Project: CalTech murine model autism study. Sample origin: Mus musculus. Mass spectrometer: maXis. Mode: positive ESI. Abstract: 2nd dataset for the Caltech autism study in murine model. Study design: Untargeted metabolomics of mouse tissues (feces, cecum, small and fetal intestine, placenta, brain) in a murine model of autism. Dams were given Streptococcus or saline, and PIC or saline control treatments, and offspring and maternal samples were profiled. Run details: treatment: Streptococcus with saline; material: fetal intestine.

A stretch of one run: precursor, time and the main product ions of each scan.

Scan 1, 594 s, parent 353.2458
peak,Product m/z,RelativeIntensity
1,85.9961,5
2,95.0162,5
3,125.1333,6
4,128.0647,5
5,150.1384,4
6,187.1533,5
7,233.0890,7
8,239.0584,5
9,239.0920,5
10,247.1310,5
11,269.1062,8
12,331.3009,15
13,333.2198,5
14,334.2552,5
15,337.3258,6
16,351.2698,5
17,351.3038,7
18,353.2434,100

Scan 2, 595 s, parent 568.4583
peak,Product m/z,RelativeIntensity
1,115.9683,5
2,139.1109,5
3,143.0384,5
4,151.0777,10
5,169.0861,14
6,184.0768,6
7,238.1186,5
8,271.8764,7
9,298.3113,30
10,299.3123,12
11,300.7776,5
12,323.0062,5
13,412.7753,5
14,424.4061,5
15,478.3138,5
16,507.8431,5
17,526.3246,5
18,568.4573,100

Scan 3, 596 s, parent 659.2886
peak,Product m/z,RelativeIntensity
1,86.0982,3
2,225.0229,4
3,232.0827,3
4,239.0828,4
5,242.1457,4
6,317.2419,3
7,339.7473,5
8,411.9838,3
9,426.1433,3
10,447.2392,4
11,504.7634,4
12,518.1855,4
13,613.8341,4
14,631.2243,4
15,657.0514,3
16,657.2278,7
17,657.3181,4
18,659.2889,100

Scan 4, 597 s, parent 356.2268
peak,Product m/z,RelativeIntensity
1,86.0067,12
2,118.0863,8
3,132.0103,58
4,134.9767,6
5,137.0980,6
6,230.9946,5
7,269.1425,6
8,284.1625,5
9,285.0151,6
10,313.3008,5
11,331.3008,6
12,332.3054,5
13,336.8778,6
14,349.3145,5
15,354.2396,8
16,354.3254,18
17,354.4134,14
18,356.2264,100

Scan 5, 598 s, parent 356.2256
peak,Product m/z,RelativeIntensity
1,79.0516,17
2,86.0055,18
3,95.0843,13
4,111.0617,14
5,132.0104,37
6,133.9769,12
7,159.1239,22
8,193.1251,16
9,201.1624,12
10,225.2222,22
11,314.2910,13
12,331.3029,21
13,333.2148,11
14,333.2921,12
15,350.8897,13
16,354.1794,15
17,354.3159,32
18,356.2247,100

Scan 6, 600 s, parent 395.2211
peak,Product m/z,RelativeIntensity
1,116.9715,23
2,130.9974,19
3,158.9939,22
4,160.9766,24
5,174.9915,20
6,177.0052,34
7,189.0059,29
8,211.0800,25
9,333.1769,18
10,349.1920,32
11,350.1878,23
12,351.1917,21
13,367.1999,100
14,372.2057,62
15,373.2095,18
16,374.2007,24
17,393.2937,32
18,395.2220,33

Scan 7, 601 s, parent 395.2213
peak,Product m/z,RelativeIntensity
1,174.9902,45
2,177.0083,16
3,185.0066,15
4,189.0088,32
5,190.0065,19
6,198.9983,31
7,203.0256,39
8,209.0844,17
9,347.1938,17
10,349.1870,42
11,353.2675,14
12,356.1866,13
13,367.1983,100
14,368.1951,20
15,369.1945,22
16,372.2093,68
17,374.2002,22
18,393.3076,14

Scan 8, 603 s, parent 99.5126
peak,Product m/z,RelativeIntensity
1,88.0055,69
2,88.0248,41
3,97.0102,100
4,97.0295,39

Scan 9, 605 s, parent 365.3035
peak,Product m/z,RelativeIntensity
1,85.1026,14
2,97.0993,9
3,140.9866,20
4,149.9918,9
5,151.0957,12
6,152.9991,9
7,155.9895,12
8,159.1145,10
9,165.0908,9
10,166.9968,12
11,169.0177,17
12,174.9930,10
13,184.0773,18
14,186.0762,11
15,251.0537,9
16,315.0866,11
17,363.1844,61
18,365.3001,100

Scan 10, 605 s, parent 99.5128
peak,Product m/z,RelativeIntensity
1,87.0030,39
2,88.0058,97
3,92.9466,38
4,96.9502,50
5,97.0094,100
6,97.0304,68
7,97.0537,33
8,97.1172,55

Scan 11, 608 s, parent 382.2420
peak,Product m/z,RelativeIntensity
1,80.0535,5
2,88.0033,5
3,132.0104,42
4,148.9329,6
5,158.1045,5
6,199.8803,5
7,238.1141,5
8,259.0865,5
9,277.2857,5
10,294.1490,5
11,300.1093,8
12,326.2732,4
13,332.8610,6
14,336.2076,5
15,348.8838,5
16,357.9981,5
17,359.1953,5
18,382.2426,100

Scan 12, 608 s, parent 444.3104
peak,Product m/z,RelativeIntensity
1,88.0390,4
2,121.1027,4
3,137.0467,7
4,152.0736,9
5,164.0705,20
6,184.0736,4
7,189.0381,4
8,192.9528,4
9,235.0662,4
10,264.2039,12
11,268.3367,4
12,276.1952,58
13,277.1918,8
14,408.7588,4
15,425.2682,4
16,426.2435,4
17,441.2920,6
18,444.3113,100

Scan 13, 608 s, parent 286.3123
peak,Product m/z,RelativeIntensity
1,88.0771,7
2,116.9694,9
3,131.1250,8
4,152.0814,8
5,165.1538,9
6,204.9878,11
7,216.1342,8
8,247.8920,7
9,251.9162,12
10,252.0956,7
11,252.8800,10
12,256.8905,11
13,262.8966,13
14,263.9138,13
15,264.9897,7
16,279.9114,17
17,284.2945,100
18,286.3088,29

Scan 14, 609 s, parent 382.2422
peak,Product m/z,RelativeIntensity
1,86.0060,19
2,97.1029,8
3,109.1036,8
4,132.0119,21
5,174.0220,7
6,184.0447,8
7,233.2260,10
8,255.0726,7
9,274.2568,11
10,284.2966,7
11,298.8535,9
12,338.3389,7
13,339.1799,7
14,357.1678,7
15,360.2560,7
16,363.2207,8
17,364.2369,10
18,382.2404,100

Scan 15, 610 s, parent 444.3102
peak,Product m/z,RelativeIntensity
1,109.1004,4
2,152.0654,6
3,164.0716,45
4,165.0735,5
5,166.0718,3
6,254.0816,4
7,264.1981,5
8,276.1969,100
9,277.1989,18
10,294.2735,5
11,297.1499,4
12,309.6845,4
13,322.2595,4
14,339.2187,6
15,399.3062,4
16,403.7119,4
17,432.2677,4
18,444.3115,81

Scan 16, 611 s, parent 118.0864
peak,Product m/z,RelativeIntensity
1,95.9443,5
2,118.0862,100

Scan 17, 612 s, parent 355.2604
peak,Product m/z,RelativeIntensity
1,104.0138,4
2,109.1033,3
3,113.0785,4
4,115.9670,5
5,117.0741,3
6,117.9600,4
7,155.1171,6
8,192.1451,4
9,197.0863,5
10,254.2559,5
11,295.2217,4
12,312.2338,3
13,314.2402,4
14,316.1630,5
15,331.2946,16
16,353.0949,4
17,353.2942,6
18,355.2572,100

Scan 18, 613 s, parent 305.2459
peak,Product m/z,RelativeIntensity
1,113.0555,6
2,203.1760,7
3,218.9117,6
4,241.8505,4
5,301.1520,6
6,305.2482,100

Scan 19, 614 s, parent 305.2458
peak,Product m/z,RelativeIntensity
1,89.0622,3
2,139.9855,5
3,156.8947,4
4,189.0797,5
5,200.8910,5
6,212.2365,4
7,220.9077,4
8,238.9179,7
9,259.9477,2
10,263.1161,4
11,281.0714,3
12,293.1839,4
13,298.6849,5
14,305.2436,100

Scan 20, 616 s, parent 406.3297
peak,Product m/z,RelativeIntensity
1,167.9699,5
2,184.0761,9
3,206.8173,4
4,232.1305,3
5,261.3006,3
6,264.2722,3
7,321.6512,5
8,334.7375,4
9,339.2234,23
10,342.2398,4
11,345.1738,3
12,357.2400,9
13,360.3164,8
14,361.3251,3
15,362.3163,4
16,363.2541,4
17,368.2091,3
18,406.3322,100

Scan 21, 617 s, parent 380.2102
peak,Product m/z,RelativeIntensity
1,171.0139,11
2,174.9903,11
3,185.0088,15
4,189.0047,33
5,193.0162,11
6,197.0275,12
7,199.0313,23
8,203.0000,11
9,203.0219,12
10,209.0842,25
11,214.0268,12
12,241.0669,11
13,337.1684,18
14,339.1826,62
15,341.1739,12
16,357.1942,100
17,359.1858,37
18,378.3012,13

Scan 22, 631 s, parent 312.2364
peak,Product m/z,RelativeIntensity
1,79.0536,7
2,91.0572,10
3,116.0143,8
4,133.9805,10
5,137.0287,9
6,139.1447,8
7,177.0065,9
8,220.9039,8
9,227.2038,9
10,266.2475,100
11,267.2499,23
12,270.2718,9
13,271.2677,8
14,289.2802,7
15,292.8863,10
16,294.2303,30
17,310.1677,11
18,312.2342,57

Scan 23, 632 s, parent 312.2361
peak,Product m/z,RelativeIntensity
1,95.0844,4
2,109.1036,7
3,124.1147,4
4,138.0366,4
5,139.9870,4
6,202.1454,4
7,217.9385,4
8,243.1971,5
9,266.2483,100
10,267.2493,21
11,269.2757,4
12,271.2620,15
13,271.9143,4
14,275.1047,5
15,294.2265,15
16,310.1765,7
17,310.3122,11
18,312.2341,42

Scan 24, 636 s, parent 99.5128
peak,Product m/z,RelativeIntensity
1,87.0050,10
2,88.0037,32
3,88.0284,13
4,97.0096,100

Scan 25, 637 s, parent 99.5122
peak,Product m/z,RelativeIntensity
1,87.0074,29
2,88.0046,30
3,89.0034,25
4,96.0103,27
5,97.0065,100
6,98.0100,31

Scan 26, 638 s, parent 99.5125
peak,Product m/z,RelativeIntensity
1,88.0065,23
2,88.5044,13
3,97.0099,100
4,97.1486,6
5,98.0066,33
6,99.5129,90

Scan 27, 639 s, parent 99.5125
peak,Product m/z,RelativeIntensity
1,87.0071,15
2,87.9984,19
3,97.0102,100
4,98.0098,19

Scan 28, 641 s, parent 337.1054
peak,Product m/z,RelativeIntensity
1,123.0754,22
2,126.0418,8
3,133.0876,9
4,140.0476,11
5,184.1739,10
6,200.9973,8
7,204.9336,10
8,248.1401,10
9,252.8800,13
10,261.0286,12
11,269.1750,10
12,270.9349,15
13,292.2831,17
14,295.9647,9
15,308.9078,11
16,315.8785,9
17,320.2417,18
18,337.1049,100

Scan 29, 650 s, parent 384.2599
peak,Product m/z,RelativeIntensity
1,82.9434,7
2,86.0061,20
3,87.0480,9
4,91.0328,8
5,95.0964,12
6,123.1122,6
7,132.0100,10
8,132.0970,8
9,143.1234,10
10,152.9412,7
11,331.2144,11
12,338.3360,30
13,341.1836,9
14,353.8206,6
15,354.0442,12
16,354.3761,12
17,382.4405,27
18,384.2597,100

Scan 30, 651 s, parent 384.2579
peak,Product m/z,RelativeIntensity
1,85.0644,6
2,85.1016,8
3,86.0072,20
4,132.0157,18
5,133.0172,7
6,172.9784,6
7,251.8534,9
8,253.2571,10
9,254.1761,7
10,254.2878,6
11,292.2607,7
12,293.2393,6
13,329.8271,6
14,338.3443,26
15,341.2096,10
16,382.3723,8
17,382.4409,24
18,384.2532,100
